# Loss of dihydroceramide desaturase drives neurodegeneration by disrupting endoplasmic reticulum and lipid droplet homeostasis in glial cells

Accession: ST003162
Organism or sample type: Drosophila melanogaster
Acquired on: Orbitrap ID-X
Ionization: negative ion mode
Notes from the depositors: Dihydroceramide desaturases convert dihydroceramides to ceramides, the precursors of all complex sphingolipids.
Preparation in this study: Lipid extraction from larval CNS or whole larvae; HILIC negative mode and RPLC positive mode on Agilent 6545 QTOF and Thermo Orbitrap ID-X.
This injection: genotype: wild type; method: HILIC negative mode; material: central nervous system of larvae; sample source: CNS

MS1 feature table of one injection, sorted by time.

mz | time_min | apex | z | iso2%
124.040 | 1.13 | 6.9e3 | - | -
74.025 | 1.16 | 2.4e4 | - | -
159.083 | 1.16 | 2.1e4 | - | -
129.019 | 1.16 | 1.3e4 | - | -
88.004 | 1.16 | 1.1e4 | - | -
325.184 | 1.16 | 1.1e4 | - | -
82.030 | 1.16 | 1.1e4 | - | -
102.056 | 1.16 | 7.0e3 | - | -
297.153 | 1.16 | 6.7e3 | - | -
100.986 | 1.16 | 6.5e3 | - | -
120.057 | 1.16 | 5.5e3 | - | -
167.057 | 1.16 | 4.9e3 | - | -
108.020 | 1.16 | 4.6e3 | - | -
160.088 | 1.19 | 2.4e4 | - | -
157.052 | 1.19 | 1.9e4 | - | -
92.025 | 1.19 | 1.4e4 | - | -
116.035 | 1.19 | 1.1e4 | - | -
73.029 | 1.22 | 2.1e4 | - | -
173.082 | 1.22 | 1.9e4 | - | -
150.989 | 1.22 | 1.7e4 | - | -
100.040 | 1.22 | 1.7e4 | - | -
168.999 | 1.22 | 1.2e4 | - | -
171.066 | 1.22 | 1.1e4 | - | -
155.046 | 1.22 | 1.1e4 | - | -
160.062 | 1.22 | 8.6e3 | - | -
119.035 | 1.22 | 7.5e3 | - | -
173.046 | 1.22 | 7.0e3 | - | -
133.051 | 1.22 | 6.9e3 | - | -
238.062 | 1.22 | 6.5e3 | - | -
229.108 | 1.22 | 6.5e3 | - | -
111.056 | 1.22 | 5.0e3 | - | -
153.030 | 1.22 | 2.8e3 | - | -
156.066 | 1.22 | 2.8e3 | - | -
165.030 | 1.22 | 2.3e3 | - | -
91.029 | 1.24 | 2.3e4 | - | -
215.056 | 1.24 | 2.0e4 | - | -
141.030 | 1.24 | 1.5e4 | - | -
229.072 | 1.24 | 1.3e4 | - | -
127.076 | 1.24 | 1.1e4 | - | -
189.077 | 1.24 | 9.3e3 | - | -
170.997 | 1.24 | 8.9e3 | - | -
231.088 | 1.24 | 5.9e3 | - | -
172.957 | 1.24 | 5.2e3 | - | -
184.062 | 1.24 | 5.2e3 | - | -
154.946 | 1.24 | 4.9e3 | - | -
91.040 | 1.24 | 4.7e3 | - | -
131.046 | 1.24 | 4.6e3 | - | -
175.061 | 1.24 | 3.4e3 | - | -
147.030 | 1.27 | 1.8e4 | - | -
205.072 | 1.27 | 1.3e4 | - | -
194.906 | 1.27 | 1.1e4 | - | -
154.026 | 1.27 | 8.2e3 | - | -
161.046 | 1.27 | 7.4e3 | - | -
123.902 | 1.27 | 7.3e3 | - | -
217.022 | 1.27 | 2.3e3 | - | -
172.958 | 1.30 | 1.4e4 | - | -
117.030 | 1.30 | 2.6e3 | - | -
147.056 | 1.30 | 2.3e3 | - | -
110.976 | 1.33 | 7.1e3 | - | -
208.935 | 1.33 | 2.3e3 | - | -
400.309 | 1.36 | 3.2e3 | - | -
115.002 | 1.39 | 5.5e3 | - | -
106.041 | 1.39 | 4.2e3 | - | -
123.012 | 1.39 | 4.1e3 | - | -
82.954 | 1.39 | 1.9e3 | - | -
194.906 | 1.42 | 1.5e4 | - | -
181.014 | 1.42 | 7.3e3 | - | -
235.954 | 1.42 | 6.3e3 | - | -
74.024 | 1.42 | 5.5e3 | - | -
205.160 | 1.42 | 4.8e3 | - | -
272.884 | 1.42 | 2.4e3 | - | -
186.974 | 1.42 | 2.0e3 | - | -
195.906 | 1.42 | 1.8e3 | - | -
148.040 | 1.45 | 6.5e3 | - | -
112.052 | 1.45 | 6.2e3 | - | -
111.020 | 1.45 | 4.9e3 | - | -
96.009 | 1.45 | 4.1e3 | - | -
132.020 | 1.45 | 3.8e3 | - | -
120.057 | 1.45 | 3.3e3 | - | -
164.072 | 1.45 | 2.7e3 | - | -
93.009 | 1.49 | 2.5e4 | - | -
130.931 | 1.49 | 1.9e4 | - | -
109.039 | 1.49 | 6.4e3 | - | -
135.045 | 1.49 | 5.6e3 | - | -
108.995 | 1.49 | 5.5e3 | - | -
112.004 | 1.49 | 5.1e3 | - | -
81.046 | 1.49 | 2.8e3 | - | -
294.180 | 1.49 | 2.0e3 | - | -
134.061 | 1.49 | 1.8e3 | - | -
83.024 | 1.52 | 1.8e4 | 1 | -
82.030 | 1.52 | 1.2e4 | - | -
104.024 | 1.52 | 8.3e3 | - | -
118.041 | 1.52 | 6.7e3 | - | -
105.046 | 1.52 | 6.1e3 | - | -
114.056 | 1.52 | 6.0e3 | - | -
108.020 | 1.52 | 4.8e3 | - | -
85.004 | 1.52 | 4.8e3 | - | -
142.051 | 1.52 | 4.6e3 | - | -
79.030 | 1.52 | 4.3e3 | - | -
171.103 | 1.52 | 4.1e3 | - | -
144.056 | 1.52 | 4.0e3 | - | -
185.082 | 1.52 | 3.0e3 | - | -
147.056 | 1.52 | 3.0e3 | - | -
129.092 | 1.52 | 2.9e3 | - | -
336.328 | 1.52 | 2.8e3 | - | -
117.046 | 1.52 | 2.6e3 | - | -
154.087 | 1.52 | 2.5e3 | - | -
242.176 | 1.52 | 2.2e3 | - | -
143.035 | 1.55 | 2.0e4 | 1 | -
92.025 | 1.55 | 1.7e4 | - | -
141.021 | 1.55 | 1.4e4 | 1 | -
167.058 | 1.55 | 8.2e3 | - | -
716.527 | 1.55 | 6.6e3 | - | -
129.056 | 1.55 | 6.0e3 | - | -
123.902 | 1.55 | 5.5e3 | - | -
101.024 | 1.55 | 4.7e3 | - | -
103.003 | 1.55 | 4.4e3 | - | -
249.997 | 1.55 | 4.2e3 | - | -
122.036 | 1.55 | 3.7e3 | - | -
158.036 | 1.55 | 3.4e3 | - | -
87.003 | 1.55 | 2.7e3 | - | -
165.013 | 1.55 | 2.7e3 | - | -
94.004 | 1.55 | 2.4e3 | - | -
155.035 | 1.55 | 2.2e3 | - | -
161.045 | 1.55 | 2.0e3 | - | -
199.061 | 1.55 | 2.0e3 | - | -
100.004 | 1.55 | 2.0e3 | - | -
103.015 | 1.55 | 1.9e3 | - | -
121.028 | 1.58 | 1.7e4 | - | -
114.935 | 1.58 | 1.3e4 | - | -
146.966 | 1.58 | 6.5e3 | - | -
167.023 | 1.58 | 6.0e3 | - | -
114.934 | 1.58 | 5.0e3 | - | -
162.031 | 1.58 | 4.8e3 | - | -
94.013 | 1.58 | 4.6e3 | - | -
155.994 | 1.58 | 4.1e3 | - | -
326.188 | 1.58 | 3.3e3 | - | -
98.967 | 1.58 | 3.0e3 | - | -
726.547 | 1.58 | 2.8e3 | - | -
122.024 | 1.58 | 2.6e3 | - | -
166.019 | 1.58 | 2.6e3 | - | -
170.036 | 1.58 | 2.5e3 | - | -
107.934 | 1.58 | 2.5e3 | - | -
72.993 | 1.58 | 2.2e3 | - | -
159.031 | 1.61 | 1.1e4 | - | -
117.928 | 1.61 | 9.7e3 | - | -
148.051 | 1.61 | 6.6e3 | - | -
105.936 | 1.61 | 2.6e3 | - | -
273.077 | 1.64 | 2.0e4 | - | -
157.052 | 1.64 | 1.4e4 | - | -
659.516 | 1.64 | 1.1e4 | 1 | -
132.020 | 1.64 | 6.9e3 | - | -
687.548 | 1.64 | 6.6e3 | - | -
127.075 | 1.64 | 6.6e3 | - | -
657.500 | 1.64 | 3.8e3 | - | -
160.015 | 1.64 | 2.5e3 | - | -
182.036 | 1.64 | 2.3e3 | - | -
101.981 | 1.64 | 2.2e3 | - | -
162.956 | 1.64 | 2.0e3 | - | -
184.051 | 1.64 | 1.9e3 | - | -
203.869 | 1.64 | 1.8e3 | - | -
87.008 | 1.67 | 2.0e4 | 1 | -
311.169 | 1.67 | 1.9e4 | 1 | -
631.485 | 1.67 | 1.1e4 | 1 | -
339.200 | 1.67 | 8.6e3 | - | -
181.052 | 1.67 | 6.4e3 | - | -
339.927 | 1.67 | 5.5e3 | - | -
116.024 | 1.67 | 3.7e3 | - | -
176.046 | 1.67 | 3.2e3 | - | -
118.927 | 1.67 | 3.2e3 | - | -
131.036 | 1.67 | 2.7e3 | - | -
265.148 | 1.67 | 2.5e3 | - | -
121.041 | 1.70 | 2.3e4 | - | -
171.064 | 1.70 | 1.5e4 | - | -
121.039 | 1.70 | 3.6e3 | - | -
128.010 | 1.70 | 2.7e3 | - | -
307.167 | 1.70 | 2.5e3 | - | -
115.030 | 1.70 | 2.3e3 | - | -
172.051 | 1.70 | 1.9e3 | - | -
168.020 | 1.70 | 1.8e3 | - | -
728.558 | 1.70 | 1.8e3 | - | -
140.025 | 1.70 | 1.8e3 | - | -
90.010 | 1.73 | 2.4e4 | - | -
116.025 | 1.73 | 2.2e4 | - | -
106.041 | 1.73 | 1.8e4 | - | -
117.929 | 1.73 | 1.7e4 | - | -
137.035 | 1.73 | 1.2e4 | - | -
130.041 | 1.73 | 1.2e4 | - | -
109.942 | 1.73 | 1.1e4 | - | -
288.779 | 1.73 | 1.1e4 | - | -
103.004 | 1.73 | 1.0e4 | - | -
85.004 | 1.73 | 7.6e3 | - | -
297.153 | 1.73 | 7.2e3 | 1 | -
171.068 | 1.73 | 7.1e3 | - | -
110.025 | 1.73 | 6.4e3 | - | -
145.050 | 1.73 | 6.0e3 | - | -
87.045 | 1.73 | 5.7e3 | - | -
238.109 | 1.73 | 5.6e3 | - | -
142.041 | 1.73 | 5.1e3 | - | -
84.009 | 1.73 | 5.0e3 | - | -
158.036 | 1.73 | 4.4e3 | - | -
248.080 | 1.73 | 4.0e3 | - | -
72.993 | 1.73 | 3.8e3 | - | -
94.005 | 1.73 | 3.7e3 | - | -
102.019 | 1.73 | 3.7e3 | - | -
114.019 | 1.73 | 3.6e3 | - | -
111.937 | 1.73 | 3.5e3 | - | -
144.020 | 1.73 | 3.3e3 | - | -
239.140 | 1.73 | 2.9e3 | - | -
156.057 | 1.73 | 2.8e3 | - | -
92.033 | 1.73 | 2.6e3 | - | -
160.015 | 1.73 | 2.5e3 | - | -
134.072 | 1.73 | 2.4e3 | - | -
185.046 | 1.73 | 2.2e3 | - | -
290.776 | 1.73 | 2.1e3 | - | -
135.943 | 1.76 | 2.2e4 | 1 | -
95.025 | 1.76 | 1.9e4 | - | -
325.184 | 1.76 | 1.9e4 | - | -
91.021 | 1.76 | 1.9e4 | - | -
237.125 | 1.76 | 1.8e4 | - | -
120.057 | 1.76 | 1.3e4 | - | -
68.013 | 1.76 | 1.2e4 | 1 | -
148.052 | 1.76 | 1.0e4 | - | -
96.009 | 1.76 | 9.5e3 | - | -
115.040 | 1.76 | 9.4e3 | - | -
133.041 | 1.76 | 8.8e3 | - | -
118.041 | 1.76 | 8.1e3 | - | -
122.025 | 1.76 | 7.8e3 | - | -
168.050 | 1.76 | 7.3e3 | - | -
144.057 | 1.76 | 7.1e3 | - | -
162.031 | 1.76 | 6.2e3 | - | -
94.013 | 1.76 | 6.1e3 | - | -
138.020 | 1.76 | 5.4e3 | - | -
162.067 | 1.76 | 5.2e3 | - | -
132.057 | 1.76 | 5.1e3 | - | -
119.024 | 1.76 | 4.8e3 | - | -
148.040 | 1.76 | 4.8e3 | - | -
139.938 | 1.76 | 4.7e3 | - | -
107.024 | 1.76 | 4.7e3 | - | -
190.073 | 1.76 | 4.6e3 | - | -
162.982 | 1.76 | 4.4e3 | - | -
134.036 | 1.76 | 4.3e3 | - | -
170.082 | 1.76 | 4.3e3 | - | -
183.067 | 1.76 | 4.3e3 | - | -
120.020 | 1.76 | 4.0e3 | - | -
164.046 | 1.76 | 4.0e3 | - | -
135.020 | 1.76 | 4.0e3 | - | -
118.927 | 1.76 | 3.9e3 | - | -
277.130 | 1.76 | 3.9e3 | - | -
151.051 | 1.76 | 3.7e3 | - | -
176.071 | 1.76 | 3.7e3 | - | -
136.040 | 1.76 | 3.7e3 | - | -
241.072 | 1.76 | 3.3e3 | - | -
153.067 | 1.76 | 3.3e3 | - | -
231.088 | 1.76 | 3.3e3 | - | -
259.119 | 1.76 | 3.3e3 | - | -
201.077 | 1.76 | 3.3e3 | - | -
150.056 | 1.76 | 3.2e3 | - | -
182.989 | 1.76 | 3.0e3 | - | -
213.077 | 1.76 | 2.8e3 | - | -
100.926 | 1.76 | 2.8e3 | - | -
175.062 | 1.76 | 2.7e3 | - | -
82.041 | 1.76 | 2.7e3 | - | -
161.035 | 1.76 | 2.6e3 | - | -
99.009 | 1.76 | 2.6e3 | - | -
145.014 | 1.76 | 2.4e3 | - | -
236.105 | 1.76 | 2.3e3 | - | -
133.992 | 1.76 | 2.3e3 | - | -
182.047 | 1.76 | 2.2e3 | - | -
243.088 | 1.76 | 2.2e3 | - | -
150.067 | 1.76 | 2.1e3 | - | -
313.165 | 1.76 | 2.0e3 | - | -
194.082 | 1.79 | 2.4e4 | - | -
237.062 | 1.79 | 2.1e4 | - | -
173.494 | 1.79 | 1.2e4 | - | -
73.029 | 1.79 | 9.8e3 | - | -
239.051 | 1.79 | 7.3e3 | - | -
94.030 | 1.79 | 6.0e3 | - | -
178.062 | 1.79 | 4.2e3 | - | -
156.066 | 1.79 | 3.9e3 | - | -
166.016 | 1.79 | 3.8e3 | - | -
152.046 | 1.79 | 3.3e3 | - | -
135.056 | 1.79 | 3.3e3 | - | -
123.020 | 1.79 | 3.1e3 | - | -
133.051 | 1.79 | 3.1e3 | - | -
113.061 | 1.79 | 2.7e3 | - | -
149.035 | 1.79 | 2.6e3 | - | -
174.067 | 1.79 | 2.0e3 | - | -
119.035 | 1.81 | 2.3e4 | - | -
103.039 | 1.81 | 2.2e4 | - | -
91.028 | 1.81 | 2.1e4 | - | -
113.035 | 1.81 | 2.0e4 | - | -
173.495 | 1.81 | 1.8e4 | - | -
76.970 | 1.81 | 1.8e4 | - | -
138.031 | 1.81 | 1.6e4 | - | -
130.051 | 1.81 | 1.4e4 | - | -
95.980 | 1.81 | 1.2e4 | - | -
172.063 | 1.81 | 1.0e4 | - | -
130.931 | 1.81 | 9.9e3 | - | -
125.036 | 1.81 | 9.4e3 | - | -
173.045 | 1.81 | 8.2e3 | - | -
74.991 | 1.81 | 7.9e3 | - | -
89.019 | 1.81 | 7.1e3 | - | -
147.056 | 1.81 | 6.6e3 | - | -
160.061 | 1.81 | 6.6e3 | - | -
101.024 | 1.81 | 6.5e3 | - | -
96.960 | 1.81 | 6.2e3 | - | -
117.056 | 1.81 | 5.9e3 | - | -
147.030 | 1.81 | 5.5e3 | - | -
89.014 | 1.81 | 3.8e3 | - | -
171.032 | 1.81 | 3.6e3 | - | -
110.036 | 1.81 | 3.5e3 | - | -
146.045 | 1.81 | 3.4e3 | - | -
158.082 | 1.81 | 3.4e3 | - | -
97.066 | 1.81 | 3.3e3 | - | -
160.051 | 1.81 | 3.2e3 | - | -
89.043 | 1.81 | 3.1e3 | - | -
86.000 | 1.81 | 3.1e3 | - | -
257.139 | 1.81 | 3.0e3 | - | -
86.025 | 1.81 | 2.9e3 | - | -
160.040 | 1.81 | 2.9e3 | - | -
144.066 | 1.81 | 2.5e3 | - | -
206.047 | 1.81 | 2.3e3 | - | -
132.923 | 1.81 | 2.2e3 | - | -
241.108 | 1.81 | 2.2e3 | - | -
116.035 | 1.84 | 1.1e4 | - | -
132.929 | 1.84 | 6.3e3 | - | -
143.107 | 1.84 | 5.8e3 | - | -
110.940 | 1.84 | 5.7e3 | - | -
189.077 | 1.84 | 4.6e3 | - | -
161.046 | 1.84 | 4.4e3 | - | -
122.036 | 1.84 | 4.2e3 | - | -
81.046 | 1.84 | 4.0e3 | - | -
137.024 | 1.84 | 4.0e3 | - | -
79.030 | 1.84 | 3.9e3 | - | -
155.008 | 1.84 | 3.9e3 | - | -
112.040 | 1.84 | 3.7e3 | - | -
155.046 | 1.84 | 3.6e3 | - | -
105.046 | 1.84 | 3.4e3 | - | -
123.056 | 1.84 | 3.3e3 | - | -
227.093 | 1.84 | 2.6e3 | - | -
96.984 | 1.84 | 2.2e3 | - | -
253.218 | 1.87 | 1.1e4 | - | -
227.202 | 1.87 | 1.1e4 | - | -
88.004 | 1.87 | 8.7e3 | - | -
136.943 | 1.87 | 7.7e3 | - | -
199.170 | 1.87 | 6.8e3 | - | -
171.103 | 1.87 | 6.1e3 | - | -
101.061 | 1.87 | 5.9e3 | - | -
129.055 | 1.87 | 5.9e3 | - | -
123.902 | 1.87 | 4.2e3 | - | -
279.233 | 1.87 | 3.9e3 | - | -
115.076 | 1.87 | 3.8e3 | - | -
269.249 | 1.87 | 3.6e3 | - | -
324.194 | 1.87 | 3.4e3 | - | -
336.327 | 1.87 | 3.3e3 | - | -
154.026 | 1.87 | 3.3e3 | - | -
164.072 | 1.87 | 3.3e3 | - | -
285.271 | 1.87 | 3.0e3 | - | -
95.980 | 1.90 | 2.1e4 | 1 | -
112.052 | 1.90 | 9.7e3 | - | -
168.998 | 1.90 | 7.8e3 | - | -
171.139 | 1.90 | 7.6e3 | - | -
100.986 | 1.90 | 4.3e3 | - | -
297.244 | 1.90 | 4.0e3 | - | -
339.123 | 1.90 | 3.9e3 | - | -
279.060 | 1.90 | 3.7e3 | - | -
111.056 | 1.90 | 2.9e3 | - | -
185.154 | 1.90 | 2.8e3 | - | -
141.030 | 1.90 | 2.6e3 | - | -
140.035 | 1.90 | 1.9e3 | - | -
129.038 | 1.93 | 2.5e4 | 1 | -
157.123 | 1.93 | 1.6e4 | - | -
96.977 | 1.93 | 1.4e4 | - | -
170.997 | 1.93 | 8.7e3 | - | -
154.947 | 1.93 | 6.7e3 | - | -
165.017 | 1.93 | 6.4e3 | - | -
92.022 | 1.93 | 5.9e3 | - | -
241.218 | 1.93 | 4.8e3 | - | -
302.001 | 1.93 | 4.5e3 | - | -
93.035 | 1.93 | 3.7e3 | - | -
166.023 | 1.93 | 3.7e3 | - | -
100.040 | 1.93 | 3.2e3 | - | -
136.040 | 1.93 | 2.9e3 | - | -
213.149 | 1.93 | 2.3e3 | - | -
107.050 | 1.93 | 1.9e3 | - | -
75.009 | 1.96 | 1.8e4 | - | -
96.009 | 1.96 | 6.0e3 | - | -
151.988 | 1.96 | 5.4e3 | - | -
169.999 | 1.96 | 5.0e3 | - | -
142.051 | 1.96 | 4.6e3 | - | -
109.041 | 1.96 | 4.5e3 | - | -
102.020 | 1.96 | 3.7e3 | - | -
110.940 | 1.96 | 3.2e3 | - | -
80.975 | 1.96 | 2.1e3 | - | -
150.987 | 1.99 | 7.8e3 | - | -
154.947 | 2.02 | 6.4e3 | - | -
117.030 | 2.02 | 1.9e3 | - | -
118.051 | 2.05 | 6.3e3 | - | -
132.020 | 2.05 | 5.0e3 | - | -
